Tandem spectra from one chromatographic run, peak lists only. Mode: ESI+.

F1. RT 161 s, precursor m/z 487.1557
144.101:51 209.075:438 210.080:41 226.023:51 241.138:84 267.115:56 299.145:70 301.069:999 302.070:194 303.067:49

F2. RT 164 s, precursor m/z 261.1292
79.055:192 81.070:250 95.048:88 95.085:718 103.050:90 105.068:174 112.039:69 123.079:999 141.088:74 151.074:225

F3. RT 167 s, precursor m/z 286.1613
116.068:118 126.054:123 144.064:504 153.052:412 158.115:232 167.067:123 168.075:319 172.058:999 196.071:148 284.153:203

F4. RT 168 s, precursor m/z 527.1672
216.084:185 220.067:91 267.118:107 281.131:100 283.147:344 300.104:130 393.144:142 465.168:152 467.147:91 527.166:999

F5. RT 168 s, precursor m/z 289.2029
98.095:116 107.048:243 116.068:108 135.078:151 158.116:346 163.072:197 167.068:999 195.098:138 268.186:138 286.198:100

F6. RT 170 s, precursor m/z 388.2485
87.045:30 89.059:999 90.063:49 107.069:26 133.084:930 134.087:55 177.109:277 221.136:27 327.199:25 371.222:124

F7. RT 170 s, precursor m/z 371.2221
87.044:43 89.059:999 90.063:29 99.043:71 107.068:28 133.084:587 134.090:32 149.057:29 177.109:150 369.184:53

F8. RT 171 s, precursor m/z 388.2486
87.045:48 89.059:999 123.080:40 133.084:777 134.087:47 137.093:61 177.110:195 178.113:38 219.158:43 371.219:117

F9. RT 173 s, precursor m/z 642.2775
164.105:114 196.130:241 230.136:229 318.176:189 396.186:999 397.190:243 426.196:250 444.207:284 462.215:206 606.258:178

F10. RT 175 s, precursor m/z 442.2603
70.066:136 86.096:310 141.101:141 152.069:358 169.096:152 186.122:331 199.178:256 229.151:999 247.127:171 265.141:695

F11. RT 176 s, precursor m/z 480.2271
164.104:277 188.068:210 196.130:156 212.125:259 230.135:999 231.139:136 396.186:538 397.189:140 426.195:126 444.207:294

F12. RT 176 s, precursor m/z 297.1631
99.043:83 125.058:83 135.042:122 167.065:95 181.051:89 261.153:83 279.169:87 281.182:87 295.148:88 297.163:999

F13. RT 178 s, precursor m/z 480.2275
164.104:298 188.068:255 212.125:220 230.135:999 231.138:138 283.103:124 396.186:710 397.188:195 426.197:139 444.208:310

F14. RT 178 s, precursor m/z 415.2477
87.044:53 89.060:999 90.063:43 123.115:51 133.084:746 134.089:60 145.047:65 177.110:172 202.104:161 216.116:46

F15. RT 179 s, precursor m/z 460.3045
89.059:129 133.084:224 177.109:147 231.051:320 247.080:154 249.060:453 287.076:422 305.086:999 415.249:150 458.178:152

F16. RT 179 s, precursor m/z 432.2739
87.044:43 89.059:887 90.062:46 133.084:999 134.088:57 177.110:303 221.135:41 371.221:27 415.247:132 416.249:27

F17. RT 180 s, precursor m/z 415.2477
87.043:70 89.059:999 99.043:54 133.084:726 177.108:150 202.104:99 241.101:84 249.060:47 277.091:43 413.207:45

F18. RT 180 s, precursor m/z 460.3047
89.060:81 133.084:135 213.040:115 231.050:406 247.083:61 249.060:463 271.113:119 287.076:332 305.086:999 306.087:127

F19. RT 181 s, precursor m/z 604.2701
120.079:120 198.088:98 230.114:98 279.166:161 357.176:999 358.179:221 369.175:78 387.186:194 405.196:192 423.207:131

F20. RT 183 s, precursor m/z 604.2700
120.079:175 198.088:117 230.114:166 279.166:199 357.175:999 358.178:230 369.176:100 387.186:225 405.196:218 423.206:148

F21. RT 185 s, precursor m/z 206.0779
115.052:145 117.056:194 118.063:650 130.063:999 131.072:133 132.078:175 142.063:199 143.071:189 146.059:240 170.057:311

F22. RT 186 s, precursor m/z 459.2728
87.044:97 89.059:919 90.063:50 107.069:43 131.067:34 133.084:999 134.088:80 177.109:230 249.112:27 459.276:29

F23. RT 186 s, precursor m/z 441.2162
120.079:491 198.088:440 210.109:165 230.114:139 246.108:171 264.119:527 357.175:999 358.178:207 387.186:211 405.196:235

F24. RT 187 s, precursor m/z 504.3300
89.058:317 131.047:340 133.084:999 163.072:170 177.109:353 181.047:229 205.082:244 249.108:167 459.274:388 504.329:226

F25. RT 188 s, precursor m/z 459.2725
87.044:72 89.059:959 99.043:181 133.085:999 177.109:171 249.109:103 267.154:78 439.200:73 457.193:76 457.232:100

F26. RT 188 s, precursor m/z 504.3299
85.029:220 131.047:241 181.047:313 187.070:214 205.082:999 206.086:288 207.098:754 208.103:227 265.100:267 303.119:235

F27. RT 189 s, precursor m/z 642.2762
130.063:566 210.088:932 240.098:956 276.119:633 297.139:822 301.149:935 396.185:576 426.195:999 444.206:531 606.257:517

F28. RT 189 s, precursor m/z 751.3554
126.053:204 138.053:999 144.063:112 168.063:620 186.073:327 204.083:617 294.176:97 366.133:452 545.284:784 546.288:210

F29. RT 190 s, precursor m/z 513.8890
86.096:142 138.052:421 168.064:111 181.046:999 182.051:111 186.073:111 199.176:109 267.150:160 281.131:143 291.116:123

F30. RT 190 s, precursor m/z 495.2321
151.037:999 153.052:150 185.078:341 265.100:128 267.153:223 277.117:121 295.127:121 437.227:125 493.250:189 495.233:524

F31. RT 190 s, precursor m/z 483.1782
130.063:170 144.079:323 181.047:335 210.089:208 240.098:259 258.108:420 276.119:217 301.148:287 303.128:211 481.254:999

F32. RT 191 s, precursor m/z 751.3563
126.053:225 138.053:999 144.063:101 168.063:559 186.072:315 204.083:640 294.176:116 366.133:383 545.284:732 546.287:217

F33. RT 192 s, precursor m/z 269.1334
95.085:248 123.078:259 159.077:220 163.026:195 181.036:167 207.052:203 233.066:209 249.113:231 251.075:323 267.151:999

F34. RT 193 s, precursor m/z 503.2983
87.042:76 89.059:931 90.063:43 131.069:37 133.084:999 134.088:70 175.093:38 177.109:302 181.047:27 221.134:35

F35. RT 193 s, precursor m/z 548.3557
89.059:449 133.084:999 177.109:443 291.116:260 307.147:273 323.143:256 337.099:343 476.238:288 503.299:297 548.356:470

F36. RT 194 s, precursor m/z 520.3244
89.059:961 103.038:75 133.084:999 134.088:70 156.078:195 174.088:72 177.109:301 221.134:71 265.099:72 503.296:169

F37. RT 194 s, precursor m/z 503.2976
89.059:999 133.084:819 167.068:159 177.108:214 227.086:152 257.100:247 265.099:214 275.080:158 341.134:160 500.194:247

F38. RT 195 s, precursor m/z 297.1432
199.072:195 209.093:214 211.072:830 219.076:275 223.071:355 233.092:265 237.087:999 238.092:254 261.123:294 279.134:235

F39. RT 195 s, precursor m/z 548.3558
167.068:152 237.103:144 249.108:999 265.102:172 265.135:154 291.117:144 298.137:137 307.146:559 337.100:280 476.239:175

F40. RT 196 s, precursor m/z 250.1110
128.060:466 129.068:710 141.067:511 144.054:565 157.062:591 159.078:999 170.070:528 187.072:435 203.066:500 204.074:528

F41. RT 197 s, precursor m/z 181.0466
82.041:270 91.054:173 95.012:287 108.019:968 110.034:181 123.005:999 137.021:192 138.028:418 153.052:277 181.046:250

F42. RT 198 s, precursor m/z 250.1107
128.060:509 129.067:888 141.067:573 144.055:495 157.062:611 159.078:999 170.070:540 187.072:458 203.066:547 204.074:671

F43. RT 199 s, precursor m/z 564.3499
89.059:595 133.084:999 134.087:64 177.109:361 221.135:78 263.075:64 301.089:79 307.147:84 319.101:260 547.324:179

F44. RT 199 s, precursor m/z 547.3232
89.059:425 133.084:472 177.109:145 267.153:83 285.126:999 286.130:119 287.108:92 307.146:97 319.100:113 333.215:96

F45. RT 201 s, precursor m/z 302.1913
96.080:181 99.044:108 123.078:91 127.073:86 132.028:132 142.084:999 160.095:193 163.111:85 188.089:247 256.186:104

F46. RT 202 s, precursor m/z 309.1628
109.062:132 119.085:109 125.059:99 133.099:105 135.078:103 151.109:90 165.085:99 293.127:102 307.145:313 309.163:999

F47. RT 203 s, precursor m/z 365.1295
93.066:129 109.062:114 129.050:187 160.083:120 167.068:999 181.045:122 277.062:171 347.179:136 349.198:136 363.176:161

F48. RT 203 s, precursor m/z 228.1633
95.085:220 97.063:237 105.068:263 107.084:303 109.100:999 119.084:198 123.079:687 133.100:298 149.130:261 151.110:572

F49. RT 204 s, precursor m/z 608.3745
87.043:56 89.059:638 133.084:999 134.087:71 177.109:436 221.134:87 267.152:254 591.349:219 592.349:63 608.376:107

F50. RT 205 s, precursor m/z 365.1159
131.046:91 133.062:101 135.079:87 137.057:999 138.061:135 145.062:106 151.071:62 163.073:130 203.105:96 365.117:487

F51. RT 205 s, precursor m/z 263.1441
81.070:137 83.085:386 97.100:852 107.084:360 125.094:999 135.078:152 171.098:299 189.108:380 227.124:285 245.134:145

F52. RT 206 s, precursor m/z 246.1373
79.054:329 81.070:321 83.085:536 97.100:876 107.084:585 125.094:999 135.079:205 171.100:240 189.109:300 227.123:196

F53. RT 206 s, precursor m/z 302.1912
86.023:270 112.111:129 132.027:999 142.084:311 227.056:145 241.091:119 245.065:391 255.108:124 256.093:99 256.185:134

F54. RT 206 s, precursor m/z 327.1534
121.061:203 123.077:191 125.058:183 131.046:190 133.063:210 135.078:269 137.057:999 163.072:347 325.157:330 325.194:879

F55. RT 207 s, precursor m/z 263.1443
81.070:190 83.085:425 97.100:856 107.084:374 125.094:999 135.078:152 171.099:204 189.109:401 227.125:307 245.136:131

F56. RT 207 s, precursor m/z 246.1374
79.054:252 81.070:304 83.085:400 93.069:135 97.100:969 98.103:127 107.084:568 125.095:999 171.099:261 189.110:282

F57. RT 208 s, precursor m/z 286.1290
82.064:203 125.058:999 127.072:196 128.069:773 139.073:229 146.077:225 149.091:159 174.073:321 209.114:301 251.122:185

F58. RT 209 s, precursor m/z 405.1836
133.062:42 137.058:43 151.073:42 161.058:66 163.073:86 167.067:999 168.071:89 193.083:123 201.091:42 219.097:45

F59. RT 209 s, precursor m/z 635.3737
89.059:828 133.085:999 177.108:270 291.116:397 307.146:754 321.126:619 323.140:378 337.099:461 351.173:665 353.187:390

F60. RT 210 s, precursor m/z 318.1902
99.043:318 105.032:476 106.037:184 121.098:211 139.110:246 149.057:999 150.061:769 163.110:207 167.032:311 167.068:199

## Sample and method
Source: Homo sapiens
Acquired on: maXis
Preparation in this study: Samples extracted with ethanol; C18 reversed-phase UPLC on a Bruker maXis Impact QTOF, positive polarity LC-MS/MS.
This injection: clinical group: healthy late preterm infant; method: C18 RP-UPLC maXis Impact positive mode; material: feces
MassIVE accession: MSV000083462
